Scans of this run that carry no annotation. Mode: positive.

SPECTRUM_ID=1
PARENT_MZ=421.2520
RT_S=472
mz	Rel. Int.
146.983	0.271
203.045	0.117
221.055	0.111
321.144	1.000
322.147	0.155
END

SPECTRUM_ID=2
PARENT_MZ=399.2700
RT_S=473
mz	Rel. Int.
57.069	0.042
83.086	0.117
98.986	0.032
101.097	0.243
125.001	0.033
143.012	0.126
199.074	1.000
200.077	0.068
225.089	0.026
243.100	0.056
283.264	0.026
296.294	0.023
299.163	0.500
300.166	0.080
357.148	0.080
358.152	0.034
END

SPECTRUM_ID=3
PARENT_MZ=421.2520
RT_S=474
mz	Rel. Int.
146.983	0.337
203.044	0.124
221.055	0.181
321.144	1.000
322.148	0.128
341.172	0.041
END

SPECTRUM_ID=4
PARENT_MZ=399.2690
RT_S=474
mz	Rel. Int.
55.053	0.048
57.070	0.047
83.085	0.187
98.983	0.021
101.060	0.023
101.097	0.207
102.098	0.028
111.045	0.049
119.046	0.021
125.004	0.024
129.060	0.027
143.011	0.118
199.073	1.000
200.080	0.082
201.080	0.031
243.099	0.022
283.264	0.130
284.263	0.040
296.290	0.077
299.162	0.564
300.166	0.039
301.164	0.022
310.309	0.028
357.149	0.232
358.149	0.137
END

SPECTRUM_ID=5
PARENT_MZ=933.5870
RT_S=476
mz	Rel. Int.
591.439	0.066
592.441	0.033
607.437	0.026
609.452	1.000
610.454	0.432
611.458	0.109
612.455	0.029
717.470	0.034
735.483	0.052
753.497	0.040
754.503	0.032
771.502	0.494
772.508	0.285
773.511	0.080
END

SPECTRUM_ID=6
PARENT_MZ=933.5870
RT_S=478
mz	Rel. Int.
591.443	0.043
592.446	0.035
607.426	0.033
609.450	1.000
610.454	0.445
611.457	0.095
621.453	0.020
717.471	0.029
753.490	0.066
754.498	0.044
771.504	0.576
772.508	0.248
773.511	0.069
END

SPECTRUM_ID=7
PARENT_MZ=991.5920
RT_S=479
mz	Rel. Int.
792.496	1.000
973.556	0.858
END

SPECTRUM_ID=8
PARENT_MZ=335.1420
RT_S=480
mz	Rel. Int.
57.033	0.105
67.053	0.534
69.070	0.209
77.080	0.193
79.056	0.209
81.071	0.885
83.085	0.369
91.054	0.208
93.070	0.404
95.086	1.000
96.089	0.132
97.100	0.152
105.067	0.112
107.085	0.515
109.102	0.967
120.089	0.114
121.101	0.539
123.117	0.205
127.073	0.115
131.082	0.135
133.100	0.274
135.117	0.430
137.132	0.161
147.114	0.249
148.117	0.112
149.134	0.123
159.120	0.125
161.131	0.449
163.109	0.145
193.161	0.111
243.207	0.114
252.880	0.311
261.224	0.264
262.225	0.129
295.176	0.125
297.237	0.279
END

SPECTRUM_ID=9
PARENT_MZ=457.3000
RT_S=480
mz	Rel. Int.
55.054	0.022
71.049	0.060
83.086	0.271
101.060	0.110
101.097	0.033
111.044	0.339
112.047	0.025
129.055	0.840
130.059	0.065
141.092	0.158
147.066	0.133
147.118	0.040
175.112	0.039
193.123	0.088
211.133	1.000
212.137	0.148
229.143	0.795
230.148	0.097
247.155	0.038
311.221	0.063
321.171	0.036
329.233	0.138
330.232	0.031
339.180	0.191
340.183	0.048
357.192	0.084
358.195	0.026
403.248	0.021
421.260	0.057
439.269	0.190
440.272	0.051
END

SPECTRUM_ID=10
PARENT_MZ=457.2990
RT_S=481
mz	Rel. Int.
55.053	0.026
71.049	0.048
83.086	0.267
101.060	0.109
101.096	0.025
111.044	0.353
112.048	0.027
129.055	0.850
130.058	0.056
141.092	0.153
147.066	0.139
147.117	0.028
175.112	0.044
193.122	0.092
211.133	1.000
212.137	0.127
229.144	0.754
230.147	0.110
247.153	0.051
311.221	0.062
321.168	0.043
329.233	0.128
330.232	0.030
339.181	0.216
340.185	0.033
357.191	0.076
403.245	0.024
421.257	0.067
439.268	0.185
440.272	0.043
END

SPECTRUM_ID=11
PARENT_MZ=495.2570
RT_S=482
mz	Rel. Int.
286.997	0.362
357.144	0.729
371.100	1.000
372.103	0.226
412.124	0.535
477.357	0.263
END

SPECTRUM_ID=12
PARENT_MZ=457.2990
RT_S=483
mz	Rel. Int.
55.054	0.035
71.049	0.052
81.071	0.030
83.086	0.276
84.090	0.025
101.060	0.080
111.045	0.305
112.047	0.026
127.074	0.032
129.056	0.877
130.057	0.049
139.034	0.057
139.042	0.066
141.092	0.121
147.067	0.182
147.118	0.037
175.113	0.025
193.123	0.109
211.133	1.000
212.137	0.129
229.144	0.764
230.149	0.102
247.158	0.026
311.225	0.056
321.167	0.022
329.232	0.100
330.231	0.022
339.180	0.140
340.181	0.042
357.191	0.083
358.195	0.023
421.247	0.044
439.261	0.153
439.284	0.073
440.267	0.023
441.282	0.022
END

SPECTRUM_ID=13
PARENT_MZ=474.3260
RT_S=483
mz	Rel. Int.
83.087	0.080
97.100	0.036
101.061	0.058
111.046	0.061
129.055	0.143
141.090	0.081
142.951	0.031
147.066	0.051
211.132	0.341
212.134	0.052
229.144	0.471
239.170	0.041
261.219	0.070
293.109	0.033
329.224	0.070
329.246	0.041
339.174	0.053
340.178	0.034
351.132	1.000
352.116	0.051
352.134	0.191
357.155	0.122
357.195	0.061
369.137	0.060
370.144	0.045
392.155	0.081
396.108	0.033
403.333	0.041
422.261	0.032
439.272	0.190
440.270	0.060
457.279	0.859
458.274	0.223
458.299	0.046
459.292	0.066
459.347	0.035
END

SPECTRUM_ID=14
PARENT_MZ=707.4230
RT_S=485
mz	Rel. Int.
184.076	0.503
429.170	1.000
519.294	0.630
END

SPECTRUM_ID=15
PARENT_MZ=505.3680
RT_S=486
mz	Rel. Int.
83.085	0.050
97.099	0.040
105.070	1.000
106.075	0.070
107.086	0.051
107.094	0.041
119.051	0.062
119.086	0.060
125.098	0.084
135.123	0.057
147.115	0.080
161.100	0.037
161.134	0.050
171.102	0.270
173.129	0.038
176.993	0.074
195.002	0.321
227.127	0.306
229.144	0.081
241.192	0.071
243.201	0.042
243.219	0.048
259.205	0.075
261.211	0.056
261.223	0.141
311.256	0.126
324.241	0.064
333.241	0.043
333.261	0.121
335.257	0.061
356.657	0.048
413.211	0.125
424.136	0.074
426.132	0.047
487.344	0.157
488.344	0.040
END

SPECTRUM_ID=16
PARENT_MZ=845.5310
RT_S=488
mz	Rel. Int.
184.073	1.000
826.520	0.371
827.536	0.314
828.538	0.256
END

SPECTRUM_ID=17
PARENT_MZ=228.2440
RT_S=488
mz	Rel. Int.
71.086	0.135
74.061	0.202
88.076	1.000
97.102	0.198
102.093	0.660
109.101	0.153
116.108	0.341
125.092	0.165
171.102	0.214
END

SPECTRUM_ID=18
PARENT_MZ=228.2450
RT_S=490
mz	Rel. Int.
74.060	0.211
83.086	0.146
88.076	1.000
89.079	0.137
102.093	0.825
116.107	0.424
144.140	0.167
END

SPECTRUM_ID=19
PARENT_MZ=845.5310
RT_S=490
mz	Rel. Int.
184.073	1.000
826.512	0.254
827.520	0.193
828.537	0.389
END

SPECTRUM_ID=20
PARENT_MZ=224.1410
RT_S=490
mz	Rel. Int.
60.081	0.029
79.054	0.092
88.076	0.043
93.070	0.319
94.075	0.020
95.085	0.026
100.115	0.060
101.953	0.062
102.093	0.022
102.927	0.021
119.049	0.055
121.066	0.260
122.070	0.038
137.966	0.032
138.973	0.021
165.055	1.000
166.057	0.093
END

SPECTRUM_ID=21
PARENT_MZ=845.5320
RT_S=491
mz	Rel. Int.
184.073	1.000
826.519	0.159
827.512	0.110
828.537	0.330
830.549	0.115
END

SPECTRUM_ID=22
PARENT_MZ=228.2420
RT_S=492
mz	Rel. Int.
57.070	0.252
67.053	0.177
83.046	0.252
83.087	0.883
85.101	0.661
88.080	0.743
91.055	0.361
95.084	0.347
97.098	0.256
101.966	0.233
102.091	0.291
107.090	0.178
109.099	1.000
111.108	0.190
119.087	0.174
131.122	0.374
144.093	0.283
149.125	0.213
156.102	0.400
157.106	0.331
158.152	0.348
161.060	0.170
167.106	0.209
177.104	0.226
186.128	0.178
187.924	0.178
212.236	0.326
END

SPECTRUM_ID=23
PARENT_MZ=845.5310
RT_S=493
mz	Rel. Int.
184.074	1.000
827.525	0.101
828.526	0.329
829.553	0.152
830.541	0.092
END

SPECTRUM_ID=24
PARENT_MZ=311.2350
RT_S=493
mz	Rel. Int.
57.067	0.193
71.087	0.564
83.084	0.408
85.103	0.264
91.054	0.956
93.071	0.255
95.083	0.314
95.090	0.249
97.101	0.290
109.100	0.380
117.072	0.230
117.092	0.205
123.122	0.246
125.132	0.262
149.026	1.000
155.105	0.271
159.139	0.193
164.926	0.206
185.129	0.219
187.104	0.218
191.172	0.427
237.103	0.193
239.237	0.318
240.245	0.227
257.246	0.609
268.268	0.689
269.176	0.262
270.270	0.187
END

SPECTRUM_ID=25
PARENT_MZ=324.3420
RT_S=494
mz	Rel. Int.
284.297	1.000
END

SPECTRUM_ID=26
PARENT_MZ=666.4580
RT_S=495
mz	Rel. Int.
184.074	1.000
185.077	0.066
END

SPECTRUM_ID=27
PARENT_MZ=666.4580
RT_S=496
mz	Rel. Int.
184.074	1.000
185.076	0.061
END

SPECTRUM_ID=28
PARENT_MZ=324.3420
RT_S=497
mz	Rel. Int.
71.092	0.432
83.084	0.307
89.060	0.374
102.088	0.336
163.151	0.344
173.132	0.605
203.036	0.302
211.148	0.361
282.281	0.466
284.295	1.000
285.297	0.604
307.258	0.328
END

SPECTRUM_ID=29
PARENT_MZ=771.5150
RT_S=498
mz	Rel. Int.
184.074	1.000
593.448	0.534
594.459	0.544
609.450	0.874
610.458	0.312
611.468	0.982
734.472	0.240
756.556	0.264
END

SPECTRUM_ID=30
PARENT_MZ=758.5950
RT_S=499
mz	Rel. Int.
184.074	1.000
185.077	0.066
END

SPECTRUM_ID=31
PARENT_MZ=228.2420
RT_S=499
mz	Rel. Int.
62.057	0.705
95.089	0.705
125.098	0.609
174.131	0.667
212.239	1.000
END

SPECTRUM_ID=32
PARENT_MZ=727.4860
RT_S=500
mz	Rel. Int.
184.074	1.000
END

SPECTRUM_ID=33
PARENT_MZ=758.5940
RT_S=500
mz	Rel. Int.
184.074	1.000
185.076	0.056
END

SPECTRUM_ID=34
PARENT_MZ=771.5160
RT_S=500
mz	Rel. Int.
101.059	0.125
133.086	0.124
184.073	0.850
335.262	0.370
519.410	0.116
527.381	0.156
593.450	1.000
594.459	0.619
595.482	0.129
609.449	0.859
610.457	0.323
611.463	0.652
612.449	0.114
612.473	0.184
629.436	0.196
677.889	0.158
717.467	0.179
734.459	0.204
735.460	0.257
753.496	0.226
755.507	0.186
756.556	0.214
END

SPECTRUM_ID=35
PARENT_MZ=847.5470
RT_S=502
mz	Rel. Int.
184.072	1.000
END

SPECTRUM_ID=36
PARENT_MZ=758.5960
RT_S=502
mz	Rel. Int.
184.074	1.000
185.077	0.060
END

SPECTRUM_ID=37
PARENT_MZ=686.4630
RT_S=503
mz	Rel. Int.
184.074	1.000
185.077	0.063
END

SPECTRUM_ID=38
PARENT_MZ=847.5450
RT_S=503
mz	Rel. Int.
184.074	1.000
END

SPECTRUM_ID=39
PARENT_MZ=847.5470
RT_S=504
mz	Rel. Int.
184.073	1.000
END

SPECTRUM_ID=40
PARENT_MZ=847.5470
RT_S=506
mz	Rel. Int.
184.075	1.000
END

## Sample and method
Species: Camellia sinensis
Study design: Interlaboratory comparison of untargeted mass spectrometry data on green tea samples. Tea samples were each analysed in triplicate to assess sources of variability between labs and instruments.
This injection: material: green tea
Project: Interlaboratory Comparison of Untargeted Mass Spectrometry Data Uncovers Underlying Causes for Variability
